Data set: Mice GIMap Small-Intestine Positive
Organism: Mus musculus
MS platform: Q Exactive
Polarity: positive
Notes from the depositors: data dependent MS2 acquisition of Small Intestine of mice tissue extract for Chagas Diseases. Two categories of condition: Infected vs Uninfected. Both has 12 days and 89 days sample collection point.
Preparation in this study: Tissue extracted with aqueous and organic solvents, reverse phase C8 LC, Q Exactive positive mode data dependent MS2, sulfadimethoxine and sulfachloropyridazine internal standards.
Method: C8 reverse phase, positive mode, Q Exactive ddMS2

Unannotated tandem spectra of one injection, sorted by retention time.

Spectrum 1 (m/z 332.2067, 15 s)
81.0702 <28>
113.0596 <122>
143.0318 <76>
176.0325 <32>
208.8835 <29>
211.0582 <71>
218.8689 <102>
226.0689 <81>
228.0854 <29>
234.0737 <33>
236.8789 <24>
252.0852 <28>
272.0741 <130>
296.0748 <74>
308.8992 <140>
313.8466 <29>
314.0846 <999>
314.2760 <30>

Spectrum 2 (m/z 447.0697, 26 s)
82.0651 <765>
131.9743 <747>
132.9586 <460>
173.9849 <290>
181.9896 <764>
197.9848 <442>
214.0162 <414>
215.9954 <283>
224.0009 <296>
225.9806 <499>
226.0160 <327>
239.9951 <334>
258.0052 <263>
267.9906 <267>
285.9992 <490>
328.0120 <303>
346.0216 <999>
406.0431 <288>

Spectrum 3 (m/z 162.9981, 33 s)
78.9970 <61>
79.0544 <28>
80.9451 <569>
84.9597 <74>
97.0077 <71>
98.9556 <173>
107.0491 <39>
107.0854 <42>
113.9641 <31>
115.9541 <37>
116.9662 <439>
121.9576 <46>
121.9662 <29>
133.0076 <114>
135.0231 <27>
139.9821 <999>
145.0077 <133>
151.0183 <51>

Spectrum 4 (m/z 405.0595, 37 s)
127.9793 <112>
131.9743 <185>
132.9583 <137>
155.9742 <277>
173.9848 <999>
181.9898 <92>
197.9846 <351>
215.9954 <939>
225.9797 <54>
227.9949 <102>
234.0060 <310>
239.9953 <101>
258.0055 <97>
276.0164 <876>
286.0012 <100>
346.0218 <207>
364.0312 <58>
382.0432 <155>

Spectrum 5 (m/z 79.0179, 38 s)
53.0389 <50>
56.9651 <999>
58.5049 <246>
61.0109 <42>
62.0188 <12>
63.9980 <126>
67.5100 <261>
70.0126 <14>
76.5152 <38>
79.0214 <225>

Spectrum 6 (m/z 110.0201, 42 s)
65.0388 <10>
72.9371 <64>
77.9988 <418>
82.0652 <47>
87.0041 <999>
90.9477 <49>
92.0496 <19>
96.0094 <39>

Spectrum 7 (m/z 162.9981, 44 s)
78.9970 <43>
79.0543 <20>
80.9451 <563>
84.9597 <76>
97.0077 <46>
98.9557 <169>
107.0492 <37>
107.0855 <26>
113.9639 <24>
116.9663 <425>
121.9576 <37>
121.9662 <23>
133.0077 <70>
135.0232 <20>
139.9822 <999>
145.0076 <115>
145.0649 <21>
151.0183 <30>

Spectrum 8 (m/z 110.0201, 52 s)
65.0387 <13>
67.0417 <14>
68.0495 <12>
68.9934 <15>
72.9371 <63>
77.9988 <466>
82.0651 <70>
87.0040 <999>
90.9476 <46>
92.0494 <24>
96.0093 <46>

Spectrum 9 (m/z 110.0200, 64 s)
55.9347 <13>
65.0389 <17>
67.0418 <18>
68.0495 <20>
68.9934 <10>
72.9371 <53>
77.9988 <412>
82.0651 <98>
83.0604 <10>
87.0040 <999>
90.9476 <43>
92.0494 <36>
96.0093 <46>
100.0242 <10>
105.0033 <11>

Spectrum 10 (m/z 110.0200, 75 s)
65.0387 <20>
67.0418 <12>
68.0497 <18>
68.9822 <13>
72.9371 <48>
77.9988 <441>
80.0494 <12>
82.0652 <100>
87.0040 <999>
90.9477 <46>
92.0495 <32>
93.0447 <11>
96.0093 <38>
100.0242 <13>

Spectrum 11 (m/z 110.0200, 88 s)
65.0388 <18>
67.0418 <15>
67.0542 <12>
68.0496 <18>
68.9936 <12>
72.9371 <56>
77.9988 <434>
82.0652 <93>
87.0041 <999>
90.9477 <55>
92.0495 <35>
96.0093 <48>
100.0242 <15>
105.0031 <11>

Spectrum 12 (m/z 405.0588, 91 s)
82.0652 <47>
127.9795 <103>
131.9745 <180>
132.9583 <120>
155.9742 <233>
173.9850 <999>
181.9897 <55>
197.9843 <246>
215.9953 <932>
226.0163 <43>
227.9950 <114>
234.0063 <298>
276.0165 <878>
276.0451 <43>
286.0010 <123>
346.0221 <376>
364.0312 <119>
382.0426 <150>

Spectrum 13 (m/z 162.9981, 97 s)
78.9971 <68>
79.0543 <32>
80.9451 <626>
81.0335 <35>
84.9598 <117>
88.9523 <45>
97.0077 <59>
98.9557 <185>
107.0492 <66>
115.9535 <34>
116.9662 <440>
121.9575 <34>
121.9662 <40>
133.0077 <106>
135.0550 <32>
139.9821 <999>
145.0076 <148>
151.0183 <56>

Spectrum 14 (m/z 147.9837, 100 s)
62.9293 <416>
65.0388 <110>
72.9371 <19>
79.0542 <15>
91.0542 <18>
93.0336 <15>
93.0699 <37>
103.0542 <44>
103.9556 <310>
107.0857 <16>
113.9638 <14>
121.0284 <162>
121.0396 <60>
121.0765 <15>
121.9662 <999>
131.0239 <21>
131.0493 <23>
131.9616 <16>

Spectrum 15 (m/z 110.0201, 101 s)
55.9347 <10>
65.0387 <17>
67.0419 <16>
67.0543 <14>
68.0496 <15>
68.9933 <16>
72.9371 <47>
77.9988 <427>
82.0651 <110>
87.0041 <999>
90.9477 <45>
92.0496 <35>
96.0093 <45>
100.0243 <12>
105.0036 <18>

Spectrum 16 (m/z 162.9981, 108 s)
78.9972 <77>
80.9451 <558>
81.0335 <43>
84.9597 <113>
88.9525 <46>
97.0076 <76>
98.9556 <162>
107.0492 <59>
113.9639 <38>
115.9536 <35>
116.9662 <451>
121.9575 <40>
121.9663 <32>
133.0077 <116>
135.0553 <32>
139.9822 <999>
145.0077 <149>
151.0183 <60>

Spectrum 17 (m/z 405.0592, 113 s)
127.9794 <121>
131.9746 <166>
132.9585 <129>
155.9743 <287>
173.9850 <999>
181.9899 <101>
197.9853 <287>
215.9955 <828>
225.9803 <91>
227.9949 <121>
234.0064 <314>
239.9958 <93>
258.0056 <100>
276.0167 <782>
286.0004 <92>
346.0231 <332>
364.0323 <92>
382.0433 <158>

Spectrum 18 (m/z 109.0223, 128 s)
67.0543 <99>
67.9959 <23>
70.9417 <51>
77.0011 <410>
79.0541 <22>
81.0335 <23>
81.0699 <40>
82.0651 <31>
86.0064 <999>
88.9523 <54>
95.0118 <35>
106.9628 <16>

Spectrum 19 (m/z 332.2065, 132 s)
71.0002 <195>
107.0105 <57>
113.0597 <455>
208.8831 <311>
218.8683 <361>
226.8924 <76>
236.8777 <392>
254.8890 <68>
258.8637 <88>
290.8864 <111>
296.0751 <69>
308.8984 <275>
314.0845 <999>
314.2810 <73>

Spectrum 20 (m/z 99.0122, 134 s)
54.0342 <10>
55.9348 <58>
56.0497 <17>
57.9350 <22>
71.0491 <74>
71.0605 <46>
71.9296 <12>
72.9372 <253>
77.9989 <519>
81.0700 <14>
82.0287 <21>
82.0652 <17>
87.0041 <999>
88.0040 <76>
90.9477 <166>
96.0096 <38>
97.0098 <17>
99.0138 <23>

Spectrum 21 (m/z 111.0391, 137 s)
57.9351 <18>
68.0495 <18>
69.0449 <11>
69.9936 <12>
72.9371 <21>
77.9989 <43>
78.9989 <126>
82.0526 <13>
83.0492 <13>
83.0604 <31>
87.0041 <147>
88.0042 <999>
93.0448 <11>
94.0288 <17>
97.0096 <200>
98.9614 <23>
99.0136 <26>
100.0139 <13>

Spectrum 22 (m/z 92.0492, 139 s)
65.0388 <999>
72.0808 <171>
92.0495 <519>

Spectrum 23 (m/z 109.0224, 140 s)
67.0543 <45>
67.9960 <17>
70.9418 <53>
74.9975 <16>
77.0011 <405>
81.0699 <20>
82.0651 <19>
86.0064 <999>
88.9523 <55>
95.0117 <48>
98.0142 <17>
106.9630 <12>
109.0223 <19>

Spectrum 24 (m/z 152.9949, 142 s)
70.9419 <733>
82.0651 <15>
83.0491 <17>
88.9524 <181>
89.0019 <18>
93.0698 <18>
107.0853 <15>
110.0349 <193>
111.0441 <23>
111.0555 <17>
111.9683 <999>
113.9639 <18>
125.0598 <15>
125.0705 <18>
128.0454 <23>
129.9789 <101>
136.0143 <15>
152.9948 <73>

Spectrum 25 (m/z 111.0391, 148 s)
57.9350 <21>
68.0496 <22>
72.9371 <24>
77.9988 <71>
78.9989 <128>
83.0604 <28>
87.0041 <133>
88.0042 <999>
90.0081 <23>
90.9479 <24>
94.0288 <17>
97.0096 <201>
98.9615 <22>
99.0136 <59>

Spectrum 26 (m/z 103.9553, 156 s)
56.0499 <22>
58.0654 <280>
60.0811 <38>
60.9580 <11>
61.0109 <13>
62.9293 <999>
86.0600 <34>
86.0965 <10>
87.0441 <37>
103.9555 <47>

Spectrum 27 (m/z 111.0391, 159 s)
57.9351 <17>
68.0496 <23>
72.9372 <37>
77.9988 <77>
78.9989 <138>
83.0603 <37>
87.0040 <205>
88.0042 <999>
90.0083 <35>
90.9477 <27>
93.0448 <16>
94.0287 <23>
97.0096 <180>
98.9615 <22>
99.0133 <82>
100.0138 <17>

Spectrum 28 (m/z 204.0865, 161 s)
60.0446 <183>
69.0336 <94>
81.0334 <51>
84.0444 <999>
86.0963 <114>
91.0543 <49>
95.0604 <89>
96.0444 <273>
97.0283 <95>
98.0601 <247>
126.0550 <896>
127.0390 <52>
138.0551 <776>
144.0657 <401>
168.0660 <106>
186.0763 <141>
189.0701 <85>
202.0784 <108>

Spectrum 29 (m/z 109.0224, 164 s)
53.9394 <11>
65.9925 <13>
67.0544 <33>
67.9960 <34>
70.9100 <20>
70.9418 <67>
71.9405 <12>
74.9976 <34>
77.0011 <539>
86.0064 <999>
88.9524 <54>
89.0084 <30>
95.0116 <41>
98.0134 <66>
106.9630 <11>
109.0225 <86>

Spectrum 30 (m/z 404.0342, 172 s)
67.0542 <11>
70.0651 <47>
72.0808 <37>
86.0963 <13>
90.0913 <81>
110.0710 <15>
184.1127 <70>
212.1067 <162>
268.0970 <999>
269.1001 <35>
286.1082 <129>
376.0035 <67>
404.0345 <432>
